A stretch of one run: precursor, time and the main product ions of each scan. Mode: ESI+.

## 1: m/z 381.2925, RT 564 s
321.2787 -> 34
303.2680 -> 36
285.2558 -> 57
247.2424 -> 36
173.1340 -> 26
159.1164 -> 64
145.1008 -> 49
135.1155 -> 39
133.0992 -> 49
131.0841 -> 44
121.1000 -> 100
119.0848 -> 32
113.0560 -> 27
109.0999 -> 42
107.0830 -> 37
95.0842 -> 67
93.0689 -> 32
91.0519 -> 32

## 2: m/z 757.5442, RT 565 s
405.2861 -> 3
404.2854 -> 24
403.2821 -> 100
378.2699 -> 7
377.2660 -> 24
184.0725 -> 4

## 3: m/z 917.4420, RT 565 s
535.2939 -> 10
533.1434 -> 16
521.1730 -> 11
520.1808 -> 24
519.1707 -> 100
516.1412 -> 7
515.1376 -> 13
501.1629 -> 28
493.1668 -> 7
449.1286 -> 11
437.2193 -> 22
436.1552 -> 11
419.2425 -> 10
417.1419 -> 19
403.2848 -> 19
401.2383 -> 10
359.2147 -> 10
303.2697 -> 10

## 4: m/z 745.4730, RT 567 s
584.4450 -> 25
583.4365 -> 58
333.2432 -> 46
308.2292 -> 21
307.2271 -> 100
260.2086 -> 13
259.2076 -> 52
241.1944 -> 33
213.1680 -> 13
175.1501 -> 15
173.1301 -> 11
161.1319 -> 12
147.1154 -> 21
145.1015 -> 21
135.1153 -> 14
133.0982 -> 14
121.1015 -> 20
105.0691 -> 12

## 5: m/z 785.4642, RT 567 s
535.2902 -> 1
491.2625 -> 4
405.2921 -> 7
404.2854 -> 27
403.2821 -> 100
184.0734 -> 14

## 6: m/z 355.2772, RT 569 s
296.2649 -> 4
295.2656 -> 13
278.2554 -> 6
277.2534 -> 31
209.0787 -> 2
147.1163 -> 2
137.0972 -> 2
135.1164 -> 2
133.1030 -> 2
121.0997 -> 3
120.0891 -> 2
114.0613 -> 4
113.0580 -> 100
105.0687 -> 5
96.0497 -> 4
95.0477 -> 45
91.0565 -> 2
87.0410 -> 2

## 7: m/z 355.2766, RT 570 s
296.2601 -> 3
295.2643 -> 16
278.2580 -> 7
277.2531 -> 28
135.1154 -> 2
134.1073 -> 1
119.0840 -> 3
114.0620 -> 5
113.0582 -> 100
109.0625 -> 3
107.0836 -> 2
105.0696 -> 2
97.1009 -> 1
96.0523 -> 3
95.0846 -> 4
95.0480 -> 41
95.0279 -> 1
91.0496 -> 2

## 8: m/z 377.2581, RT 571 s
352.2224 -> 8
351.2197 -> 7
317.2419 -> 6
296.2627 -> 5
295.2599 -> 32
267.1292 -> 6
219.2063 -> 5
201.0095 -> 6
185.1354 -> 6
159.1188 -> 6
147.1151 -> 8
125.0207 -> 11
121.1011 -> 15
121.0602 -> 8
117.0710 -> 6
113.0578 -> 100
105.0688 -> 6
95.0477 -> 13

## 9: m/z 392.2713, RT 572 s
375.2734 -> 4
374.2661 -> 16
348.2872 -> 5
290.1733 -> 2
239.2369 -> 3
234.1151 -> 4
220.0969 -> 3
206.0798 -> 2
164.0345 -> 3
154.0481 -> 10
138.0514 -> 3
137.1324 -> 2
137.0413 -> 8
136.0383 -> 100
110.0588 -> 9
109.1008 -> 5
108.0431 -> 13
95.0846 -> 4

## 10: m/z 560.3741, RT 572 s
414.2080 -> 7
382.2044 -> 8
309.1702 -> 13
295.2666 -> 22
278.2550 -> 23
277.2514 -> 100
213.0943 -> 7
209.0842 -> 13
201.0376 -> 15
199.0443 -> 7
197.0465 -> 29
189.0260 -> 9
187.0232 -> 11
183.0320 -> 15
183.0065 -> 11
173.0123 -> 12
113.0574 -> 12
95.0471 -> 22

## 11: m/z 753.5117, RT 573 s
403.2815 -> 7
401.2616 -> 2
401.1801 -> 1
400.2551 -> 18
399.2507 -> 66
379.2697 -> 2
378.2710 -> 21
377.2660 -> 100
295.2581 -> 2
125.0189 -> 2

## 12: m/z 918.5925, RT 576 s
882.5994 -> 3
864.5714 -> 2
847.5767 -> 3
846.5739 -> 5
527.3121 -> 4
526.3148 -> 8
508.3154 -> 9
492.3080 -> 3
491.2966 -> 30
490.2943 -> 100
357.2693 -> 2
339.2596 -> 3
338.2579 -> 5
337.2520 -> 25
320.2460 -> 4
319.2371 -> 5
227.1401 -> 6
221.1563 -> 3

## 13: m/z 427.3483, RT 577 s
409.3415 -> 17
215.1802 -> 27
205.1213 -> 22
201.1644 -> 46
191.1090 -> 20
189.1644 -> 23
177.1641 -> 18
177.0905 -> 20
175.1480 -> 29
165.0906 -> 100
161.1316 -> 18
151.0745 -> 19
149.0947 -> 16
147.1158 -> 25
135.1155 -> 17
133.1013 -> 21
119.0847 -> 20
107.0849 -> 17

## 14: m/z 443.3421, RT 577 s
427.3606 -> 5
312.1609 -> 4
245.1567 -> 4
231.1346 -> 6
217.1205 -> 6
205.1228 -> 21
203.1065 -> 10
193.1216 -> 5
191.1060 -> 10
187.1143 -> 4
177.0896 -> 14
175.1074 -> 5
165.0905 -> 57
163.1143 -> 5
151.0730 -> 4
150.0981 -> 13
149.0956 -> 100
121.0999 -> 13

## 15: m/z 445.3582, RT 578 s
427.3594 -> 6
231.1369 -> 8
219.1371 -> 8
206.1235 -> 5
205.1223 -> 27
204.1099 -> 6
203.1051 -> 13
191.1070 -> 19
190.0981 -> 6
189.1273 -> 5
189.0928 -> 5
177.0889 -> 19
175.1120 -> 6
166.0935 -> 11
165.0900 -> 100
163.1101 -> 12
149.0951 -> 30
137.0947 -> 5

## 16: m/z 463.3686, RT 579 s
428.3597 -> 5
427.3568 -> 12
231.1381 -> 8
219.1374 -> 9
217.1230 -> 4
205.1217 -> 24
203.1425 -> 4
203.1064 -> 13
201.1268 -> 4
191.1069 -> 16
189.1266 -> 5
189.0898 -> 4
177.0905 -> 13
175.1095 -> 7
166.0940 -> 10
165.0903 -> 100
163.1105 -> 9
149.0958 -> 15

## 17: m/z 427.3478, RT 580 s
231.1383 -> 5
219.1372 -> 8
205.1222 -> 20
203.1065 -> 10
201.1264 -> 3
191.1058 -> 17
189.1258 -> 5
189.0895 -> 6
187.1115 -> 5
177.0899 -> 17
175.1097 -> 6
166.0937 -> 11
165.0900 -> 100
163.1108 -> 10
149.0952 -> 14
137.0950 -> 8
135.0784 -> 4
109.0988 -> 4

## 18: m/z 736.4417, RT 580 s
733.4850 -> 3
485.3583 -> 5
428.3680 -> 3
310.0927 -> 5
309.0949 -> 15
308.0918 -> 100
291.0616 -> 3
290.0813 -> 3
245.0592 -> 5
233.0578 -> 26
215.0500 -> 6
189.0303 -> 4
180.0485 -> 3
179.0469 -> 67
166.0933 -> 9
165.0892 -> 74
162.0204 -> 24
116.0152 -> 3

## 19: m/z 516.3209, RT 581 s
414.3055 -> 5
257.2679 -> 4
256.2703 -> 4
239.0706 -> 6
238.0719 -> 39
208.9124 -> 3
196.0606 -> 17
179.0528 -> 12
178.0491 -> 100
161.0388 -> 8
160.0387 -> 59
149.1382 -> 3
144.0585 -> 4
135.0614 -> 7
134.0581 -> 37
132.0431 -> 4
104.0512 -> 3
81.0321 -> 3

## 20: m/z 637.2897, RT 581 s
583.2582 -> 8
582.2487 -> 31
581.2444 -> 100
581.1362 -> 3
553.2780 -> 5
552.2667 -> 5
527.1848 -> 5
526.1827 -> 12
525.1815 -> 46
469.1160 -> 15
449.1353 -> 4
394.0891 -> 4
393.0866 -> 59
337.0245 -> 54
295.1172 -> 3
239.1192 -> 3
163.0173 -> 5
147.1146 -> 9

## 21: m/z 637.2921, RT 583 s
583.2482 -> 5
582.2463 -> 30
581.2429 -> 100
552.2741 -> 5
526.1828 -> 12
525.1806 -> 39
469.1194 -> 12
394.0894 -> 10
393.0868 -> 40
338.0258 -> 3
337.0229 -> 47
295.1126 -> 2
260.9924 -> 2
240.0542 -> 2
239.0484 -> 8
189.1582 -> 3
175.0166 -> 3
147.1158 -> 9

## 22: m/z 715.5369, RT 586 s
450.2564 -> 3
405.3413 -> 7
405.2964 -> 4
404.2836 -> 6
403.2796 -> 25
381.2138 -> 3
337.2501 -> 3
336.2547 -> 16
335.2552 -> 100
335.1990 -> 7
195.0961 -> 3
184.0738 -> 3
183.0435 -> 4
177.0547 -> 3
166.0894 -> 5
133.1013 -> 3
107.0884 -> 3

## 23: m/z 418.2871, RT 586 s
400.2816 -> 9
306.1763 -> 10
278.1390 -> 7
260.1320 -> 7
255.2092 -> 10
246.1120 -> 11
236.0891 -> 6
232.0975 -> 14
222.0757 -> 9
218.0788 -> 12
204.0647 -> 10
180.0294 -> 9
161.1310 -> 6
154.0469 -> 24
152.0328 -> 35
136.0376 -> 100
108.0446 -> 9
95.0827 -> 8

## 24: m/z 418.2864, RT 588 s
400.2817 -> 15
288.1592 -> 7
278.1368 -> 9
264.1193 -> 7
260.1289 -> 9
250.1099 -> 8
246.1116 -> 11
232.0993 -> 14
222.0721 -> 8
218.0822 -> 16
204.0644 -> 9
180.0284 -> 12
154.0496 -> 22
152.0341 -> 29
136.0381 -> 100
134.0220 -> 7
110.0579 -> 8
108.0418 -> 14

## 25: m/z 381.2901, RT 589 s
381.2950 -> 55
303.2663 -> 8
266.1158 -> 6
232.9245 -> 5
205.0852 -> 6
189.0073 -> 6
151.1395 -> 6
149.1303 -> 6
147.1145 -> 7
139.0742 -> 6
135.1144 -> 8
131.0840 -> 11
121.1028 -> 11
116.9839 -> 5
113.0577 -> 100
109.1008 -> 22
95.0486 -> 23
93.0695 -> 14

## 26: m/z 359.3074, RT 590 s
263.2706 -> 6
193.1944 -> 4
179.1772 -> 3
137.1318 -> 12
137.1061 -> 4
123.1152 -> 10
111.1178 -> 10
110.1058 -> 5
109.0990 -> 71
109.0685 -> 3
103.0366 -> 3
97.1033 -> 7
96.0885 -> 13
95.0840 -> 100
93.0684 -> 4
91.0547 -> 6
81.0680 -> 13
79.0531 -> 4

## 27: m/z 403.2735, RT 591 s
393.9702 -> 26
321.2851 -> 31
244.9870 -> 25
239.1996 -> 26
227.9658 -> 26
225.1831 -> 32
163.0813 -> 28
137.0596 -> 55
125.0216 -> 55
120.0814 -> 27
118.9655 -> 26
116.9704 -> 24
115.9626 -> 43
114.0607 -> 21
113.0555 -> 100
107.0881 -> 30
105.0734 -> 21
81.0694 -> 23

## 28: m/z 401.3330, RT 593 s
192.1077 -> 2
191.1060 -> 12
178.0943 -> 3
177.0901 -> 32
176.0861 -> 1
163.0746 -> 11
162.0687 -> 1
151.0741 -> 5
149.0962 -> 3
138.0614 -> 8
137.0584 -> 100
135.0800 -> 2
121.0639 -> 2
111.1150 -> 1
109.0632 -> 5

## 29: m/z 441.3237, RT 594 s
441.3288 -> 100
422.3187 -> 4
309.1407 -> 3
306.2801 -> 8
305.2817 -> 27
297.1799 -> 3
237.0991 -> 3
219.0930 -> 3
199.0693 -> 8
197.0864 -> 4
189.1578 -> 3
185.0837 -> 3
179.1442 -> 4
177.0896 -> 3
175.1453 -> 4
160.0480 -> 13
159.0370 -> 7
158.0333 -> 73

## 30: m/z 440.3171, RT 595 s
438.1966 -> 3
425.3055 -> 3
422.3154 -> 5
333.1794 -> 3
315.1680 -> 3
311.1423 -> 3
306.2877 -> 6
305.2806 -> 54
209.0806 -> 4
201.0213 -> 3
199.0719 -> 10
190.9946 -> 3
176.0443 -> 6
160.0487 -> 6
159.0368 -> 11
158.0331 -> 100
149.1284 -> 3
137.0570 -> 3

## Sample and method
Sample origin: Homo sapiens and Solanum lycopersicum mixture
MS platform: maXis
Study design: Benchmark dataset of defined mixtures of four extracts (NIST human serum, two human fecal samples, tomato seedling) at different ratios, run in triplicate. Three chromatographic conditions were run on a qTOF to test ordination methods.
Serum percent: 40
Material: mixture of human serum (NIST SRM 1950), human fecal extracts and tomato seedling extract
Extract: 70/30 methanol/water, SPE Oasis HLB
Title: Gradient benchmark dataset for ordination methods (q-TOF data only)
